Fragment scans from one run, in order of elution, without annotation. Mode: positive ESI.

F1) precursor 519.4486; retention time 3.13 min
59.0625/6,129.1020/5,151.0671/2,159.0631/15,160.0651/3,310.2811/5,381.2927/5,382.3037/31,
388.2980/3,389.3099/7,417.2816/4,442.3184/9,442.3340/7,459.2453/4,463.3099/2,475.3763/100,
484.3893/3,491.3663/8,501.3598/5,502.3375/9,502.3956/32,519.4526/16

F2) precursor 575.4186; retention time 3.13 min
59.0629/3,149.0223/35,150.0258/11,205.0846/18,206.0867/12,279.1590/45,280.1626/36,291.2889/1,
296.1834/4,297.1793/1,297.1955/3,387.2997/7,428.3273/1,481.3209/2,499.3433/2,499.3629/3,
502.3892/1,515.3190/2,516.3043/2,517.3623/4,540.4213/2,575.4226/100

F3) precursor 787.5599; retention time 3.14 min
184.0708/1,309.2092/18,365.2397/1,383.2484/6,397.2962/2,401.2582/4,443.2685/73,475.3044/1,
503.1863/1,503.2099/1,604.4678/1,610.4621/1,628.4663/1,635.4859/5,646.4731/4,653.5045/5,
667.5172/5,668.5057/1,727.5416/28,769.5186/1,787.5546/100

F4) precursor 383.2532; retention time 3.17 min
301.1371/3,309.2273/1,323.2261/100,324.2338/1,341.2281/2,365.3145/1,383.2557/78

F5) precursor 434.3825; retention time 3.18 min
59.0624/24,75.0467/4,131.0715/5,145.1112/5,149.0884/7,167.0890/6,173.1325/5,181.9542/5,
233.1558/8,311.2967/8,342.2892/6,353.3197/9,368.2828/11,371.3467/5,374.2725/9,374.2983/9,
381.3164/4,381.3341/6,399.3265/84,417.2764/5,417.3506/100,434.3854/14

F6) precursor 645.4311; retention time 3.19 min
59.0636/1,301.0702/5,301.1420/100,307.2448/3,329.2352/3,339.2874/2,367.2866/12,371.2194/1,
372.2072/1,454.3713/4,460.2850/1,469.3491/1,470.3466/5,482.4060/2,498.4015/1,547.4444/2,
585.2366/2,585.4073/12,610.4383/7,610.4798/2,627.4485/2,628.3876/2

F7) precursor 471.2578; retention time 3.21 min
59.0613/2,86.0760/1,165.1624/1,193.1028/1,301.1430/3,310.2167/1,323.2249/1,329.2412/2,
343.2316/1,351.2255/1,370.2720/2,370.2978/1,411.2449/2,411.2979/3,411.3708/1,413.2654/29,
436.3785/5,453.4022/1,454.2230/3,454.2651/1,454.3894/3,471.2584/100

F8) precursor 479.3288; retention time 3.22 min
59.0629/14,88.1127/100,89.0703/5,89.1157/21,149.0199/4,262.0834/4,283.2651/4,309.2178/5,
323.2240/15,383.2905/5,391.2823/14,391.2992/15,405.3542/7,413.2567/7,419.2213/11,419.2875/18,
419.3100/25,426.3842/5,438.3183/30,444.3393/4,461.3853/6,461.4150/7

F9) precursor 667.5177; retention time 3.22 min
239.2377/1,301.1381/4,309.2095/13,323.2258/74,323.3124/7,341.2096/1,351.2929/1,351.3093/5,
372.3206/2,383.2420/4,383.2705/2,413.2724/1,552.5089/36,607.3747/2,607.4083/2,607.4980/82,
609.4478/2,649.4335/2,650.4630/3,665.3718/2,667.5151/100

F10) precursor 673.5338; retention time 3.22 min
228.1327/1,301.1458/1,329.2443/67,367.2848/13,382.2378/1,389.2632/4,389.2925/2,395.2617/1,
395.3290/1,399.2419/8,400.2364/5,468.3821/5,483.3765/1,484.3709/5,532.4206/1,613.5054/34,
632.4770/1,638.4678/9,655.5682/2,656.4694/1,656.5461/1,673.5252/100

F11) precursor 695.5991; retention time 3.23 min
301.1384/4,305.2968/2,329.2393/2,329.2537/3,339.2750/2,350.2917/5,350.3293/2,351.2466/2,
351.3111/53,411.2563/3,413.2657/13,579.5414/3,579.5550/3,580.5386/100,594.5296/3,635.3536/2,
635.5039/11,635.5440/11,663.4482/3,677.4500/7,677.4750/11,695.6020/27

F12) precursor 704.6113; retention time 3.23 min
133.0835/1,184.0549/2,184.0727/12,309.2380/6,314.3296/4,357.1862/3,360.3250/58,367.2820/100,
393.2971/2,414.2687/2,420.1796/1,420.2048/4,426.3317/9,589.5363/2,644.4479/66,644.5146/5,
669.5333/5,686.4288/7,687.4352/2,687.4556/2,687.5111/8

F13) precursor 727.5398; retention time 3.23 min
301.1455/3,309.2024/2,309.2129/8,323.2245/41,329.2421/2,335.1381/1,336.1268/2,337.2178/2,
382.3074/1,383.2450/5,383.2653/2,413.2628/7,413.2841/2,443.2633/14,607.4943/74,667.5204/100,
667.5960/2,668.4928/1,674.5038/1,683.4001/1,692.4512/3,710.5086/4

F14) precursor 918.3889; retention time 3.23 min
689.2468/2,729.2808/1,767.2858/2,783.2892/2,807.3223/29,823.3130/2,901.3638/100,918.3920/20

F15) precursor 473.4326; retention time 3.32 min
59.0621/8,88.1128/9,195.1213/2,279.2011/2,301.1408/2,313.2820/1,338.1827/5,353.2382/10,
355.2591/1,390.1657/2,411.2019/2,413.2062/4,413.2652/100,414.2698/10,415.2801/7,424.3499/3,
438.3395/1,438.3649/3,455.3401/1,455.3543/3,456.3666/5,456.3973/2

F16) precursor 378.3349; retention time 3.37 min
57.0721/1,71.0865/1,83.0858/1,85.1019/1,89.0598/2,100.1125/12,101.0582/1,119.0683/2,
123.1173/1,137.0800/4,149.0235/1,151.0946/1,218.0566/1,256.9631/2,257.9686/2,295.1797/2,
303.2559/2,336.2514/8,343.2320/2,343.3128/3,361.3308/65,378.3313/100

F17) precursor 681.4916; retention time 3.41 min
71.0875/1,89.0654/3,131.0769/1,133.0884/5,177.1052/1,177.1105/2,221.1312/3,341.3347/1,
344.3417/4,385.3701/1,561.3356/3,561.3623/1,566.5195/3,608.3965/3,664.4224/3,664.4563/5,
664.4769/5,672.9720/4,672.9990/7,673.4894/2,681.4963/100

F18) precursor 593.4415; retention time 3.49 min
89.0603/3,133.0853/7,134.0902/1,155.0959/1,177.1074/3,221.1333/2,265.1628/1,309.1900/1,
341.3464/2,353.2046/1,385.3776/1,399.2700/2,450.2812/2,458.7975/1,473.2879/1,533.3124/3,
547.3352/1,561.4462/2,575.4684/2,584.9270/21,585.4205/8,593.4410/100

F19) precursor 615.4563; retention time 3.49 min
89.0599/3,133.0846/4,155.0979/1,177.1105/4,199.1222/1,221.1355/2,265.1628/1,336.1203/1,
341.3391/1,353.2209/1,385.3668/2,426.3368/1,440.3367/1,467.3654/1,468.3792/1,472.2873/1,
481.2634/2,555.2836/1,591.3544/1,606.9426/13,607.4445/4,615.4550/100

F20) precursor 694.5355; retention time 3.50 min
253.2508/1,302.1494/1,407.2633/2,414.2648/3,415.2768/2,416.2709/2,579.5329/100,677.4391/1,
694.5363/27

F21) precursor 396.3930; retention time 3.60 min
59.0632/99,59.0891/2,88.1094/4,109.1030/4,118.0853/11,118.1220/3,151.0336/3,284.1677/1,
285.1655/4,295.1880/15,295.2074/4,350.3470/3,361.3094/10,379.2843/5,379.3146/16,379.3524/7,
396.3955/100

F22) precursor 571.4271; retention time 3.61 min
59.0603/3,71.0882/2,87.0419/1,89.0585/3,133.0834/4,155.0988/2,177.1168/4,221.1435/1,
301.1302/2,341.3398/2,353.2244/1,385.3717/2,399.2531/1,413.2676/18,498.3898/1,511.2504/2,
536.4327/3,554.4044/4,562.9127/18,563.4018/4,563.4270/2,571.4312/100

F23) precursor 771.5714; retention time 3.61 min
381.2988/4,407.2447/2,408.2408/2,413.2665/100,630.4977/1,656.5814/1,736.5363/1,753.4812/2,
753.5178/1,771.5712/26

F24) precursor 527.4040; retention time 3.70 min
59.0623/2,89.0599/4,133.0860/5,177.1131/7,221.1338/3,243.1467/1,265.1736/2,327.1930/1,
341.3411/2,384.2527/3,392.7411/2,450.3658/2,492.3908/1,492.4215/2,503.3148/4,509.3080/3,
509.4022/3,510.3864/2,510.4015/3,518.8892/29,519.4037/2,527.4021/100

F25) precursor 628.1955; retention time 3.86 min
73.0472/2,149.0447/2,207.0318/7,223.0623/23,241.0726/4,266.9990/19,281.0508/22,297.0810/9,
341.0196/18,350.3371/2,355.0701/82,355.2032/2,371.1007/100,389.1114/3,429.0890/14,439.3396/3,
445.1210/26,453.3554/6,481.3893/3,593.1572/6,611.1610/8,628.1937/72

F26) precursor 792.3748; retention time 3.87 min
579.2280/1,657.2750/11,697.3036/8,775.3530/100,792.3780/17

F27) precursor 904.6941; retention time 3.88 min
691.2474/1,768.2945/2,769.2950/5,808.3253/1,809.3255/4,885.3680/1,886.3697/3,887.3734/100,
888.3768/18,904.6921/10

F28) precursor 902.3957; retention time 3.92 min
119.0855/1,571.1657/2,649.2130/5,689.2439/6,729.2765/2,767.2908/14,807.3226/11,882.5443/2,
885.3691/100,886.3698/11,887.0897/1,887.3275/5,887.7676/2,902.3961/12

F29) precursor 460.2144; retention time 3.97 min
83.0521/4,91.0559/24,109.1003/4,119.0860/49,135.1147/4,159.0671/5,177.1649/5,179.0285/4,
285.2576/4,313.2726/4,337.0176/5,377.0558/29,407.3589/7,407.3817/9,425.3234/5,425.3775/23,
443.3811/4,455.1013/8,460.2132/100

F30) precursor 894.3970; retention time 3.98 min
503.4474/1,504.4596/2,649.2292/2,650.2070/2,689.2352/1,690.2513/2,729.2719/1,767.2949/9,
768.2934/4,768.3259/2,769.2920/1,807.3242/6,808.3254/2,808.3556/2,885.3685/93,886.3740/100,
887.3792/11,887.4072/4

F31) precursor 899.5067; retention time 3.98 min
185.0766/3,509.3857/14,639.4847/8,823.4365/2,879.5003/5,885.3717/5,885.3847/17,886.3699/5,
891.3676/100,891.3853/16,891.4058/54,892.3637/73,892.4193/10,899.4991/30

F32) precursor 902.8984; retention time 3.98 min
119.0851/1,571.1662/1,649.2122/4,650.2156/4,689.2439/5,690.2468/4,729.2764/1,730.2781/2,
767.2898/11,768.2928/12,807.3223/8,808.3250/10,883.5432/2,885.3676/80,886.3706/100,887.3692/9,
888.0895/1,888.3212/3,888.3450/2,888.7744/2,902.8984/6

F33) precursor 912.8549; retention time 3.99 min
690.2552/1,721.3819/2,767.2813/7,767.3196/3,807.3176/11,885.3667/100,886.3242/1,886.3597/15,
886.4043/9,902.3835/5,902.4182/6,903.4191/2,907.3599/7,908.3394/12,912.8600/6

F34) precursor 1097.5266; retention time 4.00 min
391.2825/3,767.2906/4,807.3246/2,885.3702/100,886.3731/29,902.3967/24,902.8996/4,903.4005/5

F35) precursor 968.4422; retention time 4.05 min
84.0805/14,439.3521/3,637.2227/2,638.2134/3,767.3058/4,807.3309/4,885.3709/52,907.3491/14,
908.3513/34,908.4995/3,909.3530/17,910.3610/6,924.4855/2,927.4146/17,938.3587/14,938.3967/3,
938.8546/12,946.3682/11,946.8677/5,951.5526/4,965.2258/2,968.4357/100

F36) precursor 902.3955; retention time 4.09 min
571.1655/1,649.2122/4,689.2443/5,729.2762/2,767.2910/13,807.3227/10,882.5421/2,885.3685/100,
886.3700/6,902.3958/14

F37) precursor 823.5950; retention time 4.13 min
184.0728/2,256.2637/2,545.3792/1,640.5302/11,764.5223/14,805.5576/2,823.5965/100

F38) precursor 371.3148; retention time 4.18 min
55.0572/4,57.0728/4,59.0627/33,71.0871/7,83.0514/4,88.1120/2,101.0591/16,111.0444/26,
129.0547/76,147.0653/25,241.1782/19,259.1921/32,268.9847/2,312.3256/4,326.3446/3,353.2388/2,
353.3183/5,353.3397/2,354.3372/5,354.3578/4,355.2210/2,371.3151/100

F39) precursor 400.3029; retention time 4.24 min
86.0951/3,88.1124/54,102.0915/3,123.1153/3,124.9987/8,137.1309/3,184.0706/78,185.0767/4,
256.2632/56,257.2683/3,312.2842/3,318.1201/3,333.3267/6,351.3295/10,365.3895/3,382.3482/4,
382.3787/3,383.1972/3,383.2235/2,383.3491/24,383.3891/3,400.2971/100

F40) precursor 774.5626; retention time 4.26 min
184.0721/17,339.2936/1,367.3517/1,384.3766/1,411.2789/1,496.2924/1,589.4659/1,589.4971/1,
633.5022/1,633.5303/1,756.5544/54,757.5760/1,774.5566/100

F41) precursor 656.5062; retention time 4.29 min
59.0603/1,109.0973/2,155.1080/2,266.1749/5,309.0605/1,378.3253/1,383.2423/26,391.2768/1,
413.2502/2,453.3564/2,467.3718/39,481.3987/2,509.4300/2,579.4333/1,591.3639/3,591.3818/1,
621.4425/3,638.4460/3,639.4013/1,639.4351/2,639.4904/1,656.5104/100

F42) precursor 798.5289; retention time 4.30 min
113.1334/2,149.0227/11,167.0347/4,184.0716/4,261.1492/2,279.1593/6,387.2898/1,390.2720/1,
391.2820/66,392.2882/1,407.2441/3,408.3067/2,639.4892/2,639.5172/1,657.5121/5,660.4240/1,
739.4981/1,762.5034/2,780.5447/14,781.5510/1,781.6345/1,798.5365/100

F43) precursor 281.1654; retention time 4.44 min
57.0727/2,93.0334/1,121.0293/4,122.0318/3,123.0362/3,127.0851/2,149.0233/58,150.0270/78,
151.0278/100,205.0874/4,206.0883/9,207.0918/19,239.1669/2,281.1656/27

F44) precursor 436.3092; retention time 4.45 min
71.0857/4,113.1322/3,123.0812/3,127.1433/6,149.0218/100,167.0318/8,217.0448/3,217.0618/4,
261.0492/8,261.1554/13,279.0487/3,279.1588/17,293.1642/3,374.2654/13,376.2490/4,376.2874/58,
377.1220/9,377.1442/10,391.2839/74,395.0909/5,419.3172/49,419.3686/7

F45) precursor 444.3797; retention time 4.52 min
59.0626/17,88.1139/5,102.1306/4,111.0440/5,129.0490/3,129.0580/3,185.1127/8,239.2346/3,
247.0609/3,267.2688/5,315.2498/5,367.3513/4,395.3383/6,395.3796/3,403.2935/8,409.3281/7,
409.3624/19,409.3800/11,426.3817/7,427.2570/3,427.3759/60,444.3832/100

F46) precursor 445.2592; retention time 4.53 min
59.0627/6,111.0416/1,129.0538/2,164.9830/6,164.9939/2,178.9990/12,186.1199/1,194.9980/1,
220.9705/2,247.0612/11,261.0898/1,296.9975/1,301.1342/1,362.1718/1,385.3408/2,410.3664/5,
410.3870/1,427.2507/100,427.3597/4,428.3246/2,428.3574/2,428.3853/12

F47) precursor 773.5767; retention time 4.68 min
184.0719/1,256.2638/1,517.4707/1,590.5116/24,714.5081/22,755.5278/1,773.5765/100

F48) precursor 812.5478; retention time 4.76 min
95.0872/2,184.0710/5,311.2582/92,337.2723/47,339.2905/37,359.2571/25,361.2734/34,387.2892/85,
519.4777/2,535.4623/3,535.4858/2,623.4942/5,627.5280/16,627.5782/2,759.4816/2,777.5002/25,
777.5388/6,794.5541/2,794.5739/10,795.5209/72,795.6804/2,812.5500/100

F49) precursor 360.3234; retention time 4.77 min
77.0386/3,88.1121/3,98.9756/2,105.0336/21,129.0596/3,163.0739/71,164.9210/1,214.9516/2,
256.2641/2,279.1890/2,300.2253/2,301.1415/21,301.1641/1,302.1322/1,325.2528/3,325.2753/3,
342.3168/4,343.1526/20,343.2067/3,343.2327/3,343.2811/2,360.3231/100

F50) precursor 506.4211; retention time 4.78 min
88.1129/92,123.1187/9,124.1197/3,339.3307/3,367.3356/4,367.3466/3,367.3661/3,377.1856/7,
405.3995/5,432.3781/10,433.2465/4,433.3896/51,433.4453/10,471.3530/4,489.3180/6,506.4232/100

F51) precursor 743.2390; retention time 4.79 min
59.0626/15,59.0687/11,184.0748/26,352.3470/12,352.3683/16,353.2902/16,353.3686/43,517.4999/19,
559.4858/15,571.4794/10,602.4730/21,602.4945/21,602.5544/21,627.5244/21,628.5359/40,684.4692/25,
685.4937/17,708.5645/23,725.4681/26,725.5036/29,726.5190/29,743.2315/100

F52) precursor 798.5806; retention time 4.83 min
113.1328/2,149.0227/20,167.0331/6,184.0725/26,261.1480/4,279.1592/9,391.2832/100,407.2393/1,
408.3107/4,519.4858/3,520.4061/1,520.4889/4,613.5063/1,615.4944/2,639.4991/4,657.5049/3,
739.4761/2,780.5505/89

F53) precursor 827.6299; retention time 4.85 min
184.0723/2,256.2631/2,391.2850/1,420.3210/1,644.5587/13,768.5532/14,809.5907/1,827.6262/100

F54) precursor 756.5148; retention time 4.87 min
313.2756/2,359.2536/1,364.2624/9,375.2509/13,438.2971/2,516.2750/3,518.3259/1,536.3358/2,
571.4836/4,597.4628/1,597.4807/3,597.5139/1,615.4864/4,615.5085/4,638.3998/2,695.4698/2,
720.4669/1,720.5064/2,722.5240/2,738.5038/23,739.5031/2,756.5189/100

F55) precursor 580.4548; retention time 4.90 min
59.0629/1,301.1416/15,302.1448/13,563.5234/1,578.5963/1,580.4462/100

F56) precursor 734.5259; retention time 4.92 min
184.0731/12,339.2838/1,356.9718/1,391.2805/1,397.2916/1,447.2041/1,548.4461/1,549.4878/8,
562.5240/1,575.5048/12,593.4406/2,593.5022/6,609.2570/1,616.1725/2,671.4656/1,699.4775/1,
699.5024/1,716.4928/1,716.5275/6,717.4991/5,717.5473/1,734.5344/100

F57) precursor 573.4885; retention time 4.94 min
59.0630/1,123.1203/1,149.0236/3,205.0899/6,279.1622/5,415.2747/3,426.3273/1,443.3574/1,
468.3687/2,474.3902/1,500.4254/1,513.4080/1,538.4675/2,573.4885/100

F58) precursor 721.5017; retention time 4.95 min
184.0724/3,237.2205/1,257.2444/1,285.2443/9,311.2581/88,313.2728/100,339.2887/8,442.2981/1,
535.4787/2,536.4751/9,549.4826/5,549.5097/2,606.5585/3,623.5023/1,662.4561/2,662.5251/1,
685.4907/4,703.4728/3,703.5022/7,703.5853/1,721.5084/63

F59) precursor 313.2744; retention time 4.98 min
57.0722/3,65.0414/3,71.0879/1,85.0999/2,91.0543/93,95.0864/1,121.0286/2,149.0226/100,
205.0848/33,239.0660/3,253.2156/2,257.2488/3,295.2555/1,296.1926/2,296.2195/2,313.2733/68

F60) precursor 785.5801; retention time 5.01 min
184.0739/1,256.2633/3,376.2575/1,429.1705/4,447.1891/1,457.2017/5,475.2219/1,599.5011/1,
600.5004/5,626.5125/1,626.5369/1,644.5606/13,662.5625/1,697.5114/1,700.5045/1,726.4756/1,
727.5223/1,742.5185/1,742.5443/3,767.4544/1,767.5585/6,785.5756/100

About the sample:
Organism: Mus musculus
Sample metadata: treatment: adipocyte conditioned medium, palmitate + oleate; method: QTOF positive mode; genotype: wild type; material: macrophages
Study: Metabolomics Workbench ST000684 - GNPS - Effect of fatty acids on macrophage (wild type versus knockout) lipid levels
